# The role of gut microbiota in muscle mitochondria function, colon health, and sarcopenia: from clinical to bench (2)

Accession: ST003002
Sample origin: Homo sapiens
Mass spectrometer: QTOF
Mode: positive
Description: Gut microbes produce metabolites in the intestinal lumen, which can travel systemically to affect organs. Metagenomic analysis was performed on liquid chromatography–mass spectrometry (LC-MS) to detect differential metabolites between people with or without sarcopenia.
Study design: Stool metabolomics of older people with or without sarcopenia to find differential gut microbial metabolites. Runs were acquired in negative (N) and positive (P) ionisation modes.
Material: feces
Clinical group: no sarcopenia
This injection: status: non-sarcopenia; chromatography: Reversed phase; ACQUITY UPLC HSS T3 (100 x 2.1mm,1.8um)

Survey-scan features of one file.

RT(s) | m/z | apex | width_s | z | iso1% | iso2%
51 | 130.086 | 1.2e3 | 3 | - | - | -
51 | 585.198 | 3.2e3 | 3 | 1 | 22 | -
51 | 823.302 | 2.7e3 | 2 | 1 | 32 | -
52 | 423.148 | 5.7e4 | 2 | 1 | 8 | 2
52 | 439.121 | 3.1e4 | 2 | 1 | 9 | 5
52 | 554.241 | 6.8e3 | 1 | - | - | -
52 | 261.094 | 1.8e3 | 2 | - | - | -
52 | 277.068 | 1.1e3 | 2 | - | - | -
52 | 170.058 | 3.5e3 | 2 | - | - | -
52 | 187.113 | 1.2e3 | 2 | - | - | -
53 | 146.165 | 9.2e3 | 3 | 1 | 10 | -
53 | 239.026 | 1.4e5 | 4 | 1 | 12 | 15
53 | 161.012 | 3.7e4 | 4 | 1 | 11 | 11
53 | 381.038 | 2.6e4 | 3 | 1 | 27 | 31
53 | 129.013 | 1.3e4 | 5 | - | - | -
53 | 397.015 | 1.0e4 | 2 | 1 | 20 | 19
53 | 319.001 | 7.6e3 | 2 | 1 | 17 | 17
53 | 303.023 | 7.0e3 | 3 | 1 | 33 | 33
53 | 130.012 | 3.7e3 | 5 | - | - | -
53 | 145.988 | 3.6e3 | 5 | 1 | 14 | 17
53 | 243.016 | 3.3e3 | 4 | 1 | 14 | 16
53 | 385.028 | 2.9e3 | 3 | 1 | 26 | 24
53 | 401.003 | 2.5e3 | 2 | 1 | 25 | 23
53 | 82.997 | 2.4e3 | 5 | - | - | -
53 | 90.507 | 2.2e3 | 6 | - | - | -
53 | 74.983 | 1.8e3 | 5 | - | - | -
53 | 322.990 | 1.6e3 | 2 | - | - | -
53 | 225.010 | 1.3e3 | 3 | - | - | -
53 | 333.017 | 1.2e3 | 6 | - | - | -
54 | 255.004 | 1.0e5 | 4 | 1 | 4 | 4
54 | 176.990 | 6.8e4 | 4 | 1 | 3 | 3
54 | 90.007 | 1.6e4 | 5 | - | - | -
54 | 98.976 | 1.4e4 | 4 | - | - | -
54 | 145.170 | 7.9e3 | 3 | - | - | -
54 | 82.495 | 6.6e3 | 5 | - | - | -
54 | 121.502 | 6.0e3 | 5 | - | - | -
54 | 91.005 | 3.5e3 | 5 | - | - | -
54 | 334.978 | 2.9e3 | 3 | - | - | -
54 | 129.514 | 2.7e3 | 5 | - | - | -
54 | 240.987 | 2.6e3 | 2 | - | - | -
54 | 210.158 | 2.4e3 | 2 | - | - | -
54 | 412.992 | 2.0e3 | 3 | - | - | -
54 | 256.964 | 1.6e3 | 3 | - | - | -
54 | 81.991 | 1.5e3 | 5 | - | - | -
54 | 74.479 | 1.3e3 | 6 | - | - | -
54 | 188.176 | 1.3e5 | 3 | 1 | 5 | -
54 | 171.149 | 6.7e3 | 4 | 1 | 10 | -
54 | 258.993 | 4.2e3 | 4 | 1 | 9 | -
54 | 122.500 | 1.5e3 | 5 | - | - | -
55 | 202.191 | 1.0e4 | 4 | 1 | 8 | -
55 | 101.004 | 7.4e3 | 14 | - | - | -
55 | 180.980 | 1.7e3 | 5 | - | - | -
55 | 83.494 | 1.2e3 | 5 | - | - | -
55 | 287.244 | 1.2e4 | 4 | 1 | 13 | -
56 | 97.995 | 1.2e4 | 13 | - | - | -
56 | 137.002 | 4.7e3 | 13 | - | - | -
56 | 90.483 | 3.7e3 | 13 | - | - | -
56 | 58.988 | 3.3e3 | 13 | - | - | -
56 | 241.999 | 1.9e3 | 4 | - | - | -
56 | 136.049 | 1.4e3 | 3 | - | - | -
56 | 98.993 | 1.2e3 | 13 | - | - | -
56 | 351.976 | 1.2e3 | 8 | 1 | 33 | 28
56 | 94.065 | 6.3e4 | 3 | 1 | 4 | -
56 | 257.978 | 2.2e3 | 6 | - | - | -
57 | 114.067 | 1.5e4 | 2 | - | - | -
57 | 165.131 | 4.7e3 | 3 | - | - | -
57 | 246.181 | 3.2e3 | 3 | - | - | -
57 | 234.047 | 1.2e3 | 4 | - | - | -
58 | 118.086 | 5.2e4 | 3 | 1 | 3 | -
58 | 101.060 | 3.5e4 | 3 | 1 | 4 | -
58 | 100.076 | 2.8e4 | 3 | 1 | 5 | -
58 | 131.118 | 2.4e4 | 2 | 1 | 4 | -
58 | 146.118 | 1.3e4 | 3 | 1 | 5 | -
58 | 114.092 | 1.0e4 | 2 | 1 | 6 | -
58 | 132.102 | 4.0e3 | 3 | - | - | -
58 | 55.055 | 2.7e3 | 3 | - | - | -
58 | 138.092 | 2.5e3 | 2 | - | - | -
58 | 229.155 | 2.3e3 | 3 | - | - | -
58 | 83.050 | 1.8e3 | 3 | - | - | -
58 | 56.050 | 1.8e3 | 3 | - | - | -
58 | 110.061 | 1.4e4 | 2 | - | - | -
58 | 123.055 | 1.9e3 | 4 | - | - | -
58 | 140.071 | 1.8e3 | 2 | - | - | -
59 | 160.134 | 1.1e5 | 2 | 1 | 4 | -
59 | 154.097 | 4.1e3 | 2 | - | - | -
59 | 95.062 | 1.4e3 | 2 | - | - | -
59 | 251.975 | 6.6e3 | 8 | 1 | 10 | 5
59 | 141.066 | 2.2e3 | 3 | - | - | -
59 | 87.044 | 1.4e3 | 4 | - | - | -
60 | 265.113 | 3.9e5 | 3 | 1 | 10 | 2
60 | 122.072 | 2.8e5 | 3 | 1 | 4 | -
60 | 144.048 | 6.9e4 | 3 | 1 | 4 | 2
60 | 81.045 | 8.8e3 | 3 | 1 | 5 | -
60 | 565.192 | 5.0e3 | 2 | 1 | 23 | 32
60 | 146.154 | 3.3e3 | 3 | - | - | -
60 | 192.962 | 2.8e3 | 10 | - | - | -
60 | 113.030 | 2.6e3 | 4 | - | - | -
60 | 80.050 | 1.6e3 | 4 | - | - | -
60 | 592.210 | 1.3e3 | 2 | - | - | -
60 | 396.206 | 1.2e3 | 2 | - | - | -
61 | 179.147 | 1.3e4 | 2 | 1 | 7 | -
61 | 108.081 | 3.5e3 | 3 | - | - | -
61 | 150.092 | 2.9e3 | 3 | - | - | -
62 | 79.022 | 4.0e5 | 12 | 1 | 1 | 3
62 | 86.097 | 5.0e3 | 3 | - | - | -
62 | 63.999 | 2.6e3 | 12 | - | - | -
62 | 171.149 | 1.3e3 | 3 | - | - | -
62 | 144.988 | 1.1e3 | 9 | - | - | -
63 | 145.134 | 8.9e3 | 3 | 1 | 8 | -
63 | 128.107 | 2.7e3 | 3 | - | - | -
63 | 152.107 | 2.0e3 | 3 | - | - | -
63 | 194.118 | 1.5e4 | 3 | 1 | 10 | -
63 | 196.133 | 1.2e3 | 2 | - | - | -
65 | 168.113 | 5.6e3 | 3 | 1 | 7 | -
65 | 187.180 | 1.3e3 | 3 | - | - | -
66 | 230.187 | 1.8e5 | 3 | 1 | 7 | -
66 | 100.076 | 3.6e3 | 4 | - | - | -
66 | 124.076 | 5.0e3 | 6 | 1 | 8 | -
66 | 242.000 | 2.0e3 | 2 | - | - | -
66 | 259.067 | 1.3e3 | 3 | - | - | -
67 | 262.128 | 1.8e3 | 3 | - | - | -
67 | 227.140 | 1.2e3 | 4 | - | - | -
67 | 136.062 | 1.4e4 | 2 | - | - | -
67 | 245.150 | 1.1e4 | 2 | 1 | 10 | -
67 | 124.039 | 6.4e3 | 2 | - | - | -
67 | 170.081 | 6.2e3 | 3 | 1 | 10 | -
67 | 182.081 | 5.5e3 | 3 | 1 | 11 | -
67 | 215.139 | 4.4e3 | 3 | 1 | 10 | -
67 | 136.075 | 4.0e3 | 3 | - | - | -
67 | 226.144 | 3.5e3 | 2 | - | - | -
67 | 152.071 | 2.9e3 | 3 | - | - | -
67 | 165.055 | 2.0e3 | 3 | - | - | -
67 | 164.074 | 1.9e3 | 2 | - | - | -
67 | 150.057 | 1.6e3 | 2 | - | - | -
67 | 180.102 | 1.5e3 | 4 | 1 | 18 | -
67 | 204.134 | 1.4e3 | 2 | - | - | -
67 | 332.181 | 1.4e3 | 2 | - | - | -
68 | 137.046 | 1.1e4 | 2 | - | - | -
68 | 241.155 | 4.7e3 | 3 | 1 | 14 | -
68 | 585.198 | 2.4e3 | 3 | 1 | 19 | -
68 | 85.029 | 1.7e3 | 4 | - | - | -
68 | 97.029 | 1.6e3 | 4 | - | - | -
68 | 823.301 | 1.6e3 | 3 | 1 | 33 | -
68 | 582.238 | 1.5e3 | 2 | - | - | -
68 | 143.071 | 1.3e3 | 3 | - | - | -
68 | 166.124 | 1.2e3 | 5 | - | - | -
68 | 261.094 | 1.2e3 | 3 | - | - | -
68 | 265.112 | 1.6e5 | 3 | - | - | -
68 | 122.072 | 1.1e5 | 3 | - | - | -
68 | 144.048 | 2.6e4 | 3 | - | - | -
68 | 220.119 | 1.2e4 | 4 | 1 | 11 | -
68 | 532.259 | 4.2e3 | 2 | 1 | 19 | -
68 | 267.109 | 3.6e3 | 3 | 1 | 13 | -
68 | 439.120 | 3.6e3 | 7 | 1 | 13 | 9
68 | 69.070 | 1.9e3 | 3 | - | - | -
68 | 220.060 | 1.6e3 | 5 | - | - | -
68 | 133.060 | 1.4e3 | 2 | - | - | -
68 | 418.191 | 1.3e3 | 4 | - | - | -
68 | 203.091 | 1.3e3 | 4 | - | - | -
68 | 113.030 | 1.3e3 | 3 | - | - | -
69 | 166.087 | 3.4e3 | 3 | - | - | -
69 | 162.058 | 1.2e3 | 3 | - | - | -
69 | 164.107 | 1.8e3 | 5 | 1 | 21 | -
70 | 267.145 | 1.4e4 | 3 | 1 | 11 | -
70 | 176.989 | 1.1e4 | 17 | - | - | -
70 | 165.131 | 4.9e3 | 24 | - | - | -
70 | 251.975 | 4.4e3 | 5 | - | - | -
70 | 192.962 | 2.3e3 | 4 | - | - | -
70 | 153.035 | 2.5e4 | 2 | 1 | 5 | -
70 | 125.040 | 9.0e3 | 3 | 1 | 6 | -
70 | 97.045 | 4.0e3 | 3 | - | - | -
70 | 170.061 | 3.5e3 | 3 | - | - | -
70 | 196.097 | 1.3e3 | 8 | - | - | -
71 | 423.147 | 2.5e4 | 6 | 1 | 9 | 2
71 | 159.150 | 9.9e3 | 4 | 1 | 9 | -
72 | 86.097 | 1.1e5 | 3 | 1 | 3 | -
72 | 132.102 | 9.4e4 | 3 | 1 | 4 | -
72 | 230.070 | 2.7e3 | 3 | - | - | -
72 | 307.122 | 2.5e3 | 5 | - | - | -
72 | 226.118 | 1.2e3 | 3 | - | - | -
72 | 228.160 | 7.8e3 | 5 | - | - | -
72 | 202.144 | 6.4e3 | 6 | 1 | 12 | -
73 | 122.096 | 1.0e4 | 7 | 1 | 8 | -
73 | 226.155 | 2.1e3 | 4 | 1 | 15 | -
74 | 229.155 | 9.2e4 | 3 | 1 | 7 | 1
74 | 161.008 | 3.9e3 | 4 | 1 | 7 | -
74 | 235.991 | 1.3e3 | 4 | - | - | -
75 | 166.073 | 1.5e4 | 3 | 1 | 6 | -
75 | 335.131 | 4.4e3 | 4 | 1 | 15 | -
75 | 805.291 | 2.4e3 | 5 | 1 | 29 | -
75 | 274.107 | 2.2e3 | 4 | 1 | 19 | -
75 | 264.145 | 1.3e3 | 6 | - | - | -
76 | 217.155 | 1.3e3 | 4 | - | - | -
76 | 222.112 | 1.2e3 | 5 | - | - | -
76 | 411.133 | 2.1e3 | 5 | 2 | 34 | -
77 | 189.044 | 6.6e3 | 4 | 1 | 7 | -
77 | 137.045 | 1.6e3 | 4 | - | - | -
77 | 185.997 | 1.4e3 | 4 | - | - | -
78 | 121.065 | 4.1e3 | 5 | - | - | -
78 | 173.079 | 7.7e4 | 4 | 1 | 4 | 1
